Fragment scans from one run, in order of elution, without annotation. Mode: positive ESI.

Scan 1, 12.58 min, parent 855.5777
m/z 84.081: 114; m/z 184.097: 74; m/z 201.123: 1000; m/z 202.126: 101; m/z 283.129: 436;
m/z 301.139: 802; m/z 355.332: 195; m/z 501.256: 165; m/z 555.448: 123; m/z 855.580: 566

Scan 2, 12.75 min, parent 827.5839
m/z 168.102: 335; m/z 201.123: 703; m/z 267.134: 433; m/z 283.129: 292; m/z 285.145: 735;
m/z 301.139: 466; m/z 409.342: 220; m/z 485.261: 203; m/z 527.454: 185; m/z 827.584: 1000

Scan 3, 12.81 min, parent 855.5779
m/z 84.080: 115; m/z 184.096: 87; m/z 201.123: 1000; m/z 202.126: 98; m/z 283.128: 452;
m/z 301.139: 832; m/z 355.332: 203; m/z 501.255: 196; m/z 555.448: 146; m/z 855.578: 530

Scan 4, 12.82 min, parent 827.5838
m/z 168.101: 341; m/z 186.112: 180; m/z 201.123: 562; m/z 267.133: 499; m/z 283.129: 195;
m/z 285.144: 1000; m/z 301.139: 189; m/z 485.260: 175; m/z 543.447: 120; m/z 827.584: 778

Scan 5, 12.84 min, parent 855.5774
m/z 84.081: 130; m/z 102.091: 80; m/z 184.097: 81; m/z 201.123: 1000; m/z 283.129: 440;
m/z 301.139: 719; m/z 355.332: 181; m/z 501.256: 162; m/z 555.448: 129; m/z 855.579: 562

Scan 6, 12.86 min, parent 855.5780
m/z 84.080: 130; m/z 102.091: 82; m/z 201.123: 1000; m/z 202.127: 92; m/z 283.129: 436;
m/z 301.139: 785; m/z 355.333: 168; m/z 501.255: 158; m/z 555.448: 116; m/z 855.579: 567

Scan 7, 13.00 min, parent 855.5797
m/z 84.080: 112; m/z 201.123: 1000; m/z 283.129: 450; m/z 301.139: 877; m/z 355.331: 159;
m/z 435.359: 104; m/z 501.255: 161; m/z 555.448: 115; m/z 853.599: 296; m/z 855.579: 575

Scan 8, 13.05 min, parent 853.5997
m/z 168.102: 262; m/z 201.123: 811; m/z 267.134: 403; m/z 283.129: 379; m/z 285.145: 628;
m/z 301.139: 614; m/z 385.245: 246; m/z 435.359: 278; m/z 553.469: 232; m/z 853.601: 1000

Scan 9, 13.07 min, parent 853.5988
m/z 168.102: 287; m/z 201.123: 690; m/z 267.134: 450; m/z 283.129: 345; m/z 285.144: 724;
m/z 301.139: 516; m/z 385.244: 244; m/z 435.358: 244; m/z 485.260: 246; m/z 853.600: 1000

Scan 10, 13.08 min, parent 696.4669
m/z 84.081: 48; m/z 102.091: 35; m/z 201.123: 228; m/z 362.724: 412; m/z 369.730: 289;
m/z 412.240: 195; m/z 419.247: 94; m/z 696.466: 1000

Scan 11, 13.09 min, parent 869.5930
m/z 84.080: 99; m/z 102.091: 75; m/z 201.123: 1000; m/z 202.126: 95; m/z 283.129: 424;
m/z 301.139: 838; m/z 369.347: 192; m/z 501.255: 189; m/z 569.463: 145; m/z 869.594: 536

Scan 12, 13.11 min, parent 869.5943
m/z 84.081: 105; m/z 201.123: 1000; m/z 202.126: 98; m/z 283.129: 472; m/z 301.139: 946;
m/z 302.143: 139; m/z 369.348: 234; m/z 501.256: 244; m/z 569.464: 192; m/z 869.596: 608

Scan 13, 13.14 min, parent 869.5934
m/z 84.080: 110; m/z 201.123: 990; m/z 202.126: 102; m/z 283.129: 505; m/z 301.139: 1000;
m/z 302.142: 137; m/z 369.347: 260; m/z 501.255: 281; m/z 569.463: 234; m/z 869.596: 676

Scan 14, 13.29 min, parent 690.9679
m/z 84.080: 102; m/z 148.042: 127; m/z 201.124: 458; m/z 369.731: 1000; m/z 419.248: 544

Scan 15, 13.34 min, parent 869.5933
m/z 84.080: 107; m/z 102.091: 80; m/z 201.123: 1000; m/z 202.126: 95; m/z 283.129: 457;
m/z 301.139: 863; m/z 369.347: 210; m/z 501.255: 194; m/z 569.463: 138; m/z 869.594: 563

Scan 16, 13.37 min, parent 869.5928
m/z 84.080: 113; m/z 102.091: 82; m/z 201.123: 1000; m/z 202.126: 101; m/z 283.129: 448;
m/z 301.139: 864; m/z 369.347: 203; m/z 501.255: 162; m/z 569.464: 123; m/z 869.594: 581

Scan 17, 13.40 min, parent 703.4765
m/z 84.081: 57; m/z 168.101: 62; m/z 201.123: 279; m/z 283.130: 61; m/z 369.731: 781;
m/z 370.733: 91; m/z 419.247: 366; m/z 519.304: 86; m/z 687.462: 49; m/z 703.475: 1000

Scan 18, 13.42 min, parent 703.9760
m/z 84.080: 46; m/z 102.091: 45; m/z 168.102: 73; m/z 183.112: 25; m/z 201.123: 361;
m/z 283.130: 94; m/z 369.731: 1000; m/z 419.248: 448; m/z 519.303: 85; m/z 687.458: 64

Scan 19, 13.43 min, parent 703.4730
m/z 84.081: 62; m/z 168.101: 89; m/z 201.123: 324; m/z 283.128: 75; m/z 369.731: 982;
m/z 370.734: 110; m/z 419.247: 415; m/z 519.304: 56; m/z 687.462: 42; m/z 703.474: 1000

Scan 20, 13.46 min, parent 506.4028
m/z 84.081: 53; m/z 104.107: 1000; m/z 166.086: 439; m/z 506.405: 562

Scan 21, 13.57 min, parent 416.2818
m/z 88.039: 138; m/z 102.037: 372; m/z 120.048: 30; m/z 148.043: 1000

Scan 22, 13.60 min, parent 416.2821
m/z 88.039: 158; m/z 102.037: 396; m/z 120.048: 39; m/z 148.042: 1000

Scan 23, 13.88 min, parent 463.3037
m/z 84.081: 224; m/z 102.091: 127; m/z 201.123: 54; m/z 411.274: 232; m/z 461.282: 78;
m/z 463.302: 1000

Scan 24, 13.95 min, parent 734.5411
m/z 84.081: 89; m/z 138.092: 27; m/z 166.086: 1000; m/z 184.096: 94; m/z 283.129: 193;
m/z 366.202: 93; m/z 651.467: 217; m/z 734.542: 150

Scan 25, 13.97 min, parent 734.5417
m/z 84.081: 96; m/z 138.091: 31; m/z 166.086: 1000; m/z 184.097: 88; m/z 283.129: 190;
m/z 366.202: 93; m/z 369.349: 23; m/z 651.468: 192; m/z 734.542: 141

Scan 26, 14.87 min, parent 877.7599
m/z 86.096: 352; m/z 242.150: 135; m/z 284.196: 107; m/z 355.234: 109; m/z 439.739: 133;
m/z 545.815: 103; m/z 713.379: 94; m/z 744.454: 80; m/z 869.470: 78; m/z 877.758: 1000

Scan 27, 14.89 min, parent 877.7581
m/z 86.096: 1000; m/z 242.151: 335; m/z 313.188: 358; m/z 439.740: 373; m/z 496.279: 259;
m/z 545.813: 244; m/z 712.881: 351; m/z 743.948: 293; m/z 833.448: 230; m/z 868.968: 288

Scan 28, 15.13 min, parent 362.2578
m/z 81.069: 207; m/z 95.086: 215; m/z 131.002: 198; m/z 251.238: 411; m/z 325.272: 332;
m/z 362.257: 1000

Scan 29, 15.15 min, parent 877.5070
m/z 86.096: 334; m/z 284.198: 109; m/z 355.234: 106; m/z 439.738: 94; m/z 545.812: 89;
m/z 595.346: 55; m/z 713.378: 99; m/z 833.951: 83; m/z 877.507: 1000

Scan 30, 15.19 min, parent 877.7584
m/z 86.096: 319; m/z 171.113: 97; m/z 242.151: 111; m/z 355.235: 116; m/z 545.816: 88;
m/z 713.381: 109; m/z 797.936: 91; m/z 833.953: 95; m/z 868.969: 94; m/z 877.759: 1000

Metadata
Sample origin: Pleionea
Instrument: impact II
Sample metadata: extract: Wet; strain: Cn-H1-48; medium: agar
Data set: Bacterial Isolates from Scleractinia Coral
